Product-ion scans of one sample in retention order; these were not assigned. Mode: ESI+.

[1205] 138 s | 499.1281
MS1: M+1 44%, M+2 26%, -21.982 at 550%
[189.9979, 17],[224.2357, 19],[462.3705, 21],[499.1251, 100]

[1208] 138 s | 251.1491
[97.9690, 4],[135.0808, 17],[137.8868, 5],[149.0236, 5],[149.0451, 13],[167.0554, 100],[209.1028, 29],[228.0219, 5]

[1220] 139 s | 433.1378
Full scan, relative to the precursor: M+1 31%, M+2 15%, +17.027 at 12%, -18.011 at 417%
[73.0475, 23],[91.0579, 100],[92.0578, 5],[93.0550, 8],[104.9924, 7],[109.0684, 5],[114.0000, 5],[167.0560, 5],[342.9977, 19],[344.9764, 20],[359.0284, 37],[399.8795, 5],[415.0332, 5],[418.9925, 6]

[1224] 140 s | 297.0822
[73.0476, 8],[91.0580, 29],[225.0430, 18],[237.0778, 18],[248.9710, 4],[256.2634, 15],[265.0203, 7],[266.9994, 20],[281.0508, 32],[283.0304, 100]

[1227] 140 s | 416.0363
[73.0476, 23],[74.0473, 6],[91.0580, 100],[92.0569, 16],[286.0104, 20],[327.9672, 6],[344.9769, 15],[345.9770, 59],[356.0699, 39],[374.0812, 6],[416.0363, 22]

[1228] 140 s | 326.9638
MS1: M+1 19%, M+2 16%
[57.2491, 46],[67.2461, 48],[77.0660, 44],[123.0888, 54],[131.5905, 50],[165.7710, 65],[225.0434, 100]

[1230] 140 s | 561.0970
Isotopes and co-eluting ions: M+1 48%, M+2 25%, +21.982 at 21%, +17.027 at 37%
[68.0051, 69],[73.9440, 81],[487.1646, 84],[508.2927, 93],[531.2694, 100]

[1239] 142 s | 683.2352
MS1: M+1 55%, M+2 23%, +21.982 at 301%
[57.0147, 22],[59.0612, 100],[77.9950, 27],[82.0197, 23],[471.1620, 28]

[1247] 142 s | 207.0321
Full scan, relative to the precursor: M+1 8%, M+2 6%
[53.2341, 69],[56.8011, 66],[59.2537, 80],[71.4600, 73],[84.5790, 79],[112.6755, 83],[119.8584, 92],[121.2143, 89],[124.5583, 100]

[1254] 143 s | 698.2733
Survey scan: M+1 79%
[145.8091, 87],[153.8550, 85],[479.7652, 89],[610.1507, 100],[622.6486, 96]

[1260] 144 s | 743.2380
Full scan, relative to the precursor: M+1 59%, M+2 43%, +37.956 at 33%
[59.0613, 100],[63.0097, 5],[158.8194, 6],[531.1122, 7]

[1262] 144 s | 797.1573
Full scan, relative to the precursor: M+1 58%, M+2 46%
[118.9344, 80],[174.9662, 97],[213.1645, 100],[224.7393, 89],[380.2718, 96]

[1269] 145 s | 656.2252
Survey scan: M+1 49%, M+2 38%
[56.0830, 52],[91.0581, 100],[179.9526, 79],[189.1721, 77],[284.2413, 77]

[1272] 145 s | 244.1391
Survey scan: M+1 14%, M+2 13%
[101.0091, 6],[119.0192, 100],[137.0296, 57],[142.0350, 61],[160.0456, 26],[161.0659, 79],[179.0764, 81],[184.0819, 7]

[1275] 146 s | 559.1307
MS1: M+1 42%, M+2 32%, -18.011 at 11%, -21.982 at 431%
[50.9411, 32],[60.0011, 40],[82.9702, 46],[374.6707, 48],[443.7912, 53],[540.3785, 49],[559.1298, 100]

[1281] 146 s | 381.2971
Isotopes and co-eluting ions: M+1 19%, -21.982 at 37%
[53.5605, 12],[57.1289, 13],[60.8660, 12],[61.0338, 12],[66.7865, 13],[69.4370, 13],[69.7966, 12],[144.8484, 14],[381.2958, 100]

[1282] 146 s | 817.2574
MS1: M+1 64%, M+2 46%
[59.0613, 100],[66.9929, 8],[123.0434, 9],[167.0614, 8],[268.0545, 11],[381.4619, 10]

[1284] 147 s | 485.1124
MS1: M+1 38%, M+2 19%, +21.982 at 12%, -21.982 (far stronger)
[90.9105, 74],[96.9384, 77],[98.8657, 61],[126.1114, 61],[135.0801, 95],[446.8915, 76],[485.1143, 100]

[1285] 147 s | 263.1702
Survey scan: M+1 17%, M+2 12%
[101.0090, 8],[119.0192, 97],[137.0296, 61],[161.0415, 12],[161.0659, 100],[179.0763, 81],[203.1125, 5]

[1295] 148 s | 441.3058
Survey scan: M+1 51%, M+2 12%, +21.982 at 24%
[90.9065, 31],[102.9759, 25],[175.0451, 100],[191.0403, 30],[367.1169, 31]

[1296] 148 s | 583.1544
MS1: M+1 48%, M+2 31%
[52.9048, 8],[71.0059, 9],[73.0477, 14],[91.0579, 100],[140.8819, 9],[200.9354, 9],[454.8384, 10],[477.1149, 10]

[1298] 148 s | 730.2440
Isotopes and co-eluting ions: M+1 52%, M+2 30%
[58.9644, 94],[83.9818, 89],[113.9711, 96],[141.9492, 88],[155.8888, 100],[169.7994, 89],[184.9809, 92],[234.1135, 88],[290.0959, 95],[306.3502, 99],[508.1222, 92]

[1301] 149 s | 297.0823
[73.0474, 5],[91.0580, 25],[225.0427, 15],[237.0784, 18],[256.2643, 20],[265.0191, 6],[266.9982, 20],[281.0508, 23],[283.0301, 100]

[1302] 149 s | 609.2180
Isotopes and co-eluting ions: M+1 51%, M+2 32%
[59.0613, 100]

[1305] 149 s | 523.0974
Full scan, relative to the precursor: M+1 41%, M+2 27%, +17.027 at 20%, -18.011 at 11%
[59.0254, 5],[73.0476, 22],[91.0579, 100],[132.0623, 6],[167.0553, 25],[171.1379, 5],[214.7757, 5],[291.7715, 6],[301.0593, 10],[302.0592, 8],[303.0577, 10],[344.9769, 7],[359.0293, 37],[402.9609, 7]

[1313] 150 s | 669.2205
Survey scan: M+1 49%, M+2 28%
[59.0613, 100],[91.0580, 6],[355.9200, 4],[359.0273, 5]

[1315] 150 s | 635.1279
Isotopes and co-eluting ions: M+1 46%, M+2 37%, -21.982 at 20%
[73.0473, 12],[76.1114, 12],[91.0580, 36],[93.0546, 15],[153.8962, 13],[173.1532, 14],[187.1345, 14],[216.7656, 14],[293.1888, 15],[356.7830, 16],[481.0038, 15],[551.2357, 17],[635.1282, 100]

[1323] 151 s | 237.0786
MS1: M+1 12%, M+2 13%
[65.0338, 4],[75.9009, 5],[108.0713, 5],[223.0627, 16],[237.0790, 100]

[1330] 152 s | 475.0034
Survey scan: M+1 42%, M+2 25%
[66.0946, 5],[73.0475, 21],[91.0580, 100],[119.8787, 6],[142.9786, 7],[344.9761, 12],[393.1349, 6],[415.0389, 14],[450.9463, 7]

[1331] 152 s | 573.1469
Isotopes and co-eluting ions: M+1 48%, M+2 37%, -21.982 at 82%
[59.0254, 49],[198.7831, 59],[256.2011, 56],[282.0162, 65],[287.0120, 75],[320.7999, 63],[573.1459, 100]

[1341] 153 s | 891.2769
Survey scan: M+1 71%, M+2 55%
[64.3744, 85],[70.4559, 80],[76.7515, 80],[79.7226, 76],[92.1535, 88],[118.0505, 100],[198.8722, 90],[292.5980, 98],[519.8224, 94]

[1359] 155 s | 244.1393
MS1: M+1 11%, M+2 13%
[101.0088, 9],[119.0192, 100],[137.0296, 72],[142.0350, 64],[160.0455, 37],[161.0659, 94],[179.0764, 89],[184.0818, 7]

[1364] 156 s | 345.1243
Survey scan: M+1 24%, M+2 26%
[211.1672, 12],[261.0303, 100],[275.0561, 10],[315.7766, 11]

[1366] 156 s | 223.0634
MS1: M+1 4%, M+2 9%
[60.1275, 5],[91.0579, 5],[207.0316, 13],[223.0635, 100]

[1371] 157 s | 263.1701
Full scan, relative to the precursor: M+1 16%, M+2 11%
[101.0089, 8],[119.0191, 84],[137.0295, 52],[161.0408, 14],[161.0659, 100],[179.0528, 7],[179.0763, 91],[203.1130, 7]

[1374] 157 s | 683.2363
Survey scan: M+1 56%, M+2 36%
[50.0670, 12],[59.0613, 100],[76.9855, 12],[79.1029, 12],[355.2730, 12],[524.3824, 13]

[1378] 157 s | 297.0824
[69.0967, 5],[73.0478, 8],[85.9778, 5],[91.0579, 16],[199.7945, 6],[225.0420, 11],[237.0783, 8],[256.2628, 25],[266.9994, 19],[281.0515, 27],[283.0300, 100]

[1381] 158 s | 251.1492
[83.9468, 6],[135.0805, 23],[149.0233, 36],[149.0453, 18],[167.0343, 6],[167.0554, 100],[209.1026, 28],[220.8474, 6]

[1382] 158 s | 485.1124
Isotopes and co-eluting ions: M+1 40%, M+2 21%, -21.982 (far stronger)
[74.9097, 65],[81.9467, 61],[135.0807, 100],[138.1362, 82],[209.1169, 73],[235.8891, 85],[313.8549, 86],[485.1103, 90]

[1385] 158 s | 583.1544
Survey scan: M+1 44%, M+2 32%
[68.0097, 33],[91.0580, 100],[171.2099, 38],[384.0841, 36],[432.2596, 45]

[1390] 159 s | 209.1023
[135.0805, 66],[149.0233, 93],[149.0433, 13],[167.0334, 5],[167.0555, 100],[169.0347, 6],[209.1015, 5]

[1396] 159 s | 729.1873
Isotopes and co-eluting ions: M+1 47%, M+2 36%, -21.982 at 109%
[59.0613, 99],[363.7088, 94],[378.1832, 87],[558.6497, 100]

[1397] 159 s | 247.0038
[59.0037, 25],[104.9928, 94],[121.9941, 36],[124.0874, 100],[175.1354, 28]

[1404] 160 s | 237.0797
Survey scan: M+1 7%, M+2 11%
[60.7240, 19],[67.7116, 15],[72.4047, 14],[77.2925, 15],[105.5536, 14],[159.4662, 18],[172.3135, 19],[237.0791, 100]

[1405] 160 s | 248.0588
[75.0582, 33],[161.0754, 32],[161.9414, 30],[225.0432, 100]

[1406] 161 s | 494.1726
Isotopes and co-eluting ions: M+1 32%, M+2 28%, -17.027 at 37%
[71.9297, 69],[92.9764, 73],[126.9238, 76],[191.8743, 100]

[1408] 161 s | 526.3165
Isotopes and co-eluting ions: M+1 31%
[50.5532, 81],[59.2456, 93],[91.1947, 81],[91.8024, 100],[98.0064, 97],[122.3857, 92],[130.0367, 93],[274.4388, 99]

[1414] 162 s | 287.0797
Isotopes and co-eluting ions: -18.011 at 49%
[73.9531, 60],[78.9789, 73],[94.0225, 67],[168.1073, 79],[193.8925, 77],[227.0214, 100],[234.0094, 85]

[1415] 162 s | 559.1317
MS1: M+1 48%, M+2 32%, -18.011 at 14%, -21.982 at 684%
[53.6322, 41],[64.5668, 42],[67.5717, 45],[69.7595, 45],[98.3429, 50],[102.5551, 45],[146.5058, 44],[179.5735, 56],[181.7545, 44],[254.6249, 49],[538.1987, 58],[559.1286, 100]

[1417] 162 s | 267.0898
[50.1321, 58],[58.1812, 68],[61.4825, 65],[68.8189, 79],[81.0389, 74],[103.2338, 100],[113.2429, 92],[165.0643, 81]

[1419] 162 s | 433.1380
[58.2188, 77],[68.8097, 67],[80.5685, 88],[84.4589, 76],[148.6429, 83],[242.1218, 99],[266.5803, 100],[362.3033, 94]

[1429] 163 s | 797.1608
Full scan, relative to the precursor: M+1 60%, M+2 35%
[253.7532, 69],[277.3105, 75],[277.9606, 68],[281.8078, 79],[502.4678, 91],[505.3188, 75],[509.6685, 72],[520.4871, 70],[594.9375, 100],[694.2386, 77],[726.6253, 78]

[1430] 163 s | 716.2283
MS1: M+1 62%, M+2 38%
[51.0595, 56],[62.9316, 77],[76.0727, 86],[93.0072, 87],[254.7361, 100],[355.0702, 80],[369.2190, 94],[387.1003, 100]

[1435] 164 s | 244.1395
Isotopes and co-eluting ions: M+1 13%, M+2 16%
[101.0089, 11],[119.0192, 100],[137.0296, 64],[142.0350, 72],[160.0455, 38],[161.0659, 100],[179.0764, 88],[184.0821, 7],[203.1125, 4]

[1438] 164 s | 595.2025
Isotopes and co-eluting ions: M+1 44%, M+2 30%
[59.0612, 100],[61.9954, 26],[69.0490, 27],[85.9371, 29],[91.0578, 30],[108.0902, 27],[164.8191, 31],[167.0560, 33],[189.9536, 27],[315.1199, 33],[341.1530, 30],[431.4240, 34]

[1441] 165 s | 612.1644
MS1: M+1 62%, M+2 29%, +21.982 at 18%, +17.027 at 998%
[68.8874, 45],[91.0580, 100],[153.9239, 40],[164.0251, 41],[167.0555, 61],[233.7910, 42],[392.1465, 47],[570.3202, 51]

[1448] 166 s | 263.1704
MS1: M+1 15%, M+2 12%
[101.0092, 9],[119.0192, 99],[137.0295, 63],[161.0404, 16],[161.0658, 100],[179.0517, 8],[179.0764, 95],[203.1125, 7]

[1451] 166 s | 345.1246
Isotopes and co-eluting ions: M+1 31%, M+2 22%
[70.9643, 10],[104.9924, 11],[261.0305, 100],[334.2133, 14]

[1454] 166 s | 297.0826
[73.0481, 7],[91.0579, 23],[225.0428, 18],[256.2632, 28],[266.9998, 13],[281.0503, 33],[283.0302, 100]

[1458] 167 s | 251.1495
[56.0560, 4],[59.8974, 4],[135.0807, 16],[149.0235, 18],[149.0447, 8],[167.0555, 100],[209.1026, 22]

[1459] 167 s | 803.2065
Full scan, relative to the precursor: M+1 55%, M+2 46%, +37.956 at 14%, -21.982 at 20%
[59.0613, 100],[84.0868, 42],[280.1513, 52],[532.7731, 55],[709.9560, 46]

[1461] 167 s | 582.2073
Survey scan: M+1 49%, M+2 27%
[61.9706, 31],[75.9686, 35],[142.1438, 35],[237.0787, 100],[538.4727, 41]

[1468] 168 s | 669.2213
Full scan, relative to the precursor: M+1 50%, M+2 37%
[59.0612, 100],[150.0647, 41],[327.9748, 38],[390.0137, 46]

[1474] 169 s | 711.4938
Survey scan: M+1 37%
[176.1624, 95],[192.1730, 85],[199.1409, 93],[313.3288, 100]

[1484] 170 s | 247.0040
[51.2653, 18],[55.5834, 19],[58.2344, 17],[60.3281, 17],[66.7937, 18],[76.6865, 19],[92.6438, 19],[104.9926, 63],[105.8327, 21],[124.0870, 100],[145.0094, 23]

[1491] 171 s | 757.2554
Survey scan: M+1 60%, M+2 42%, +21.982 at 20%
[59.0613, 100],[59.9850, 49],[64.9921, 48],[288.1072, 55],[726.6296, 67]

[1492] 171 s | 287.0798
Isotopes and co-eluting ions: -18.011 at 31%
[57.0616, 33],[136.9637, 38],[227.0218, 100],[247.0133, 41]

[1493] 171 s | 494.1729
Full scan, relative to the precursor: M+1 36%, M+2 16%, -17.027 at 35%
[86.6317, 71],[94.6776, 77],[114.1335, 87],[135.5460, 73],[149.9265, 67],[289.5016, 77],[371.3495, 100]

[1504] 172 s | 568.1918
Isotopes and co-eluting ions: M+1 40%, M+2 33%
[52.9831, 67],[102.9830, 75],[159.0217, 100],[189.7906, 93],[244.9760, 85],[265.0714, 77],[284.9724, 87],[326.6883, 85]

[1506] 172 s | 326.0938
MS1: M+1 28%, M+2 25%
[57.8607, 13],[94.9429, 15],[196.3327, 16],[261.0302, 100],[272.0398, 14]

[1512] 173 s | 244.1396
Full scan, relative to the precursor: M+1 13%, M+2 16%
[101.0088, 10],[119.0192, 100],[137.0296, 70],[142.0350, 63],[160.0455, 27],[161.0659, 85],[179.0764, 77],[184.0814, 6]

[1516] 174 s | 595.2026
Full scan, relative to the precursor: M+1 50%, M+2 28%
[59.0613, 100],[73.0476, 20],[91.0581, 48],[167.0558, 43]

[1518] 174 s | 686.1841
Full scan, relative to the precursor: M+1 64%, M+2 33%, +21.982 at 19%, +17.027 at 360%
[167.0547, 100],[282.9719, 54],[305.3343, 54],[353.8800, 65],[398.2089, 57]

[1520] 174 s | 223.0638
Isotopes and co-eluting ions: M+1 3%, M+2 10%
[138.9906, 10],[149.0718, 8],[207.0334, 12],[223.0636, 100]

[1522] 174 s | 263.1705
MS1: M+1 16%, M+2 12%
[101.0092, 8],[119.0192, 100],[137.0296, 65],[161.0403, 16],[161.0659, 100],[179.0530, 9],[179.0764, 84],[203.1132, 5],[221.1236, 4]

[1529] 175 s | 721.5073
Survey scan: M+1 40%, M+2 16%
[59.0613, 100],[108.9492, 19],[297.9065, 23],[356.6742, 20],[631.7349, 21],[631.8558, 21]

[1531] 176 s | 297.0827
[91.0580, 24],[100.0456, 7],[256.2641, 30],[266.9989, 17],[281.0518, 24],[283.0305, 100]

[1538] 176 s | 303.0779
[228.1161, 93],[229.1660, 94],[264.8531, 96],[295.2950, 100],[297.9379, 91]

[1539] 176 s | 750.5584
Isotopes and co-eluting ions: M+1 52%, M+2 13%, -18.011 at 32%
[88.1124, 100],[161.0422, 37],[266.1754, 33],[718.3372, 39]

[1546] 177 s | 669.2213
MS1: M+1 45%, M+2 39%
[55.9464, 19],[59.0612, 100],[60.9349, 19],[78.9390, 25],[137.0788, 27],[188.0079, 23],[256.3198, 26],[349.7382, 26],[375.4266, 28],[534.8919, 27],[628.2867, 27]

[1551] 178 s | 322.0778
[68.7657, 22],[70.6286, 22],[78.3250, 22],[170.6763, 26],[299.0622, 100]

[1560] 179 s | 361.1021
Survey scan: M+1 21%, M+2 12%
[73.0384, 12],[258.9985, 31],[277.0088, 100],[295.9778, 20],[301.0564, 14],[301.8423, 11]

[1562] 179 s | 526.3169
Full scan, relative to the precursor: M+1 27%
[68.6291, 71],[135.0800, 100]

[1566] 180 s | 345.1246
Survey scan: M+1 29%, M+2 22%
[261.0305, 100],[285.2987, 5]

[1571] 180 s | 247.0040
[104.9925, 62],[121.0166, 37],[121.9939, 56],[124.0872, 75],[134.1349, 23],[140.0039, 73],[148.8336, 26],[163.0201, 49],[164.0155, 30],[182.0258, 30],[182.0510, 100],[205.0047, 34],[205.9880, 91],[217.9873, 25]

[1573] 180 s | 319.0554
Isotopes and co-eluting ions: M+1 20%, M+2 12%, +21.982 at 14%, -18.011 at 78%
[66.5792, 78],[83.8861, 84],[184.0581, 100]

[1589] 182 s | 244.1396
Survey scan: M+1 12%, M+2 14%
[101.0086, 9],[119.0192, 100],[137.0295, 69],[142.0350, 63],[160.0455, 32],[161.0405, 6],[161.0658, 92],[179.0763, 78],[184.0814, 6]

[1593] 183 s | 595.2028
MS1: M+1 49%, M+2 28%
[59.0612, 100],[262.1366, 48],[339.7334, 43],[343.2639, 47],[465.3554, 55]

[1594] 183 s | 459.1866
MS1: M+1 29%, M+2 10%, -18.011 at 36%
[154.9728, 81],[197.0991, 95],[361.1504, 100],[399.1639, 90],[432.1638, 93]

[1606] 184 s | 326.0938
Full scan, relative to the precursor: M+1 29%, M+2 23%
[53.4407, 8],[68.7202, 9],[78.7313, 10],[82.3890, 10],[91.3545, 10],[133.4217, 11],[194.1638, 10],[194.1838, 11],[261.0309, 100]

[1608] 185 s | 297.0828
[91.0580, 32],[104.0207, 7],[225.0445, 13],[244.9449, 7],[256.2637, 33],[266.9998, 29],[281.0519, 34],[283.0301, 100],[286.3483, 8]

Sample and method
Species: Homo sapiens
Mass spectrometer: Thermo Scientific Q Exactive Orbitrap
Run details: clinical group: secondary progressive multiple sclerosis; material: cerebrospinal fluid; method: lipidomics positive mode; treatment: intracerebroventricular transplantation of allogeneic neural stem cells; time: run-in start (before transplantation); time group: START
Study: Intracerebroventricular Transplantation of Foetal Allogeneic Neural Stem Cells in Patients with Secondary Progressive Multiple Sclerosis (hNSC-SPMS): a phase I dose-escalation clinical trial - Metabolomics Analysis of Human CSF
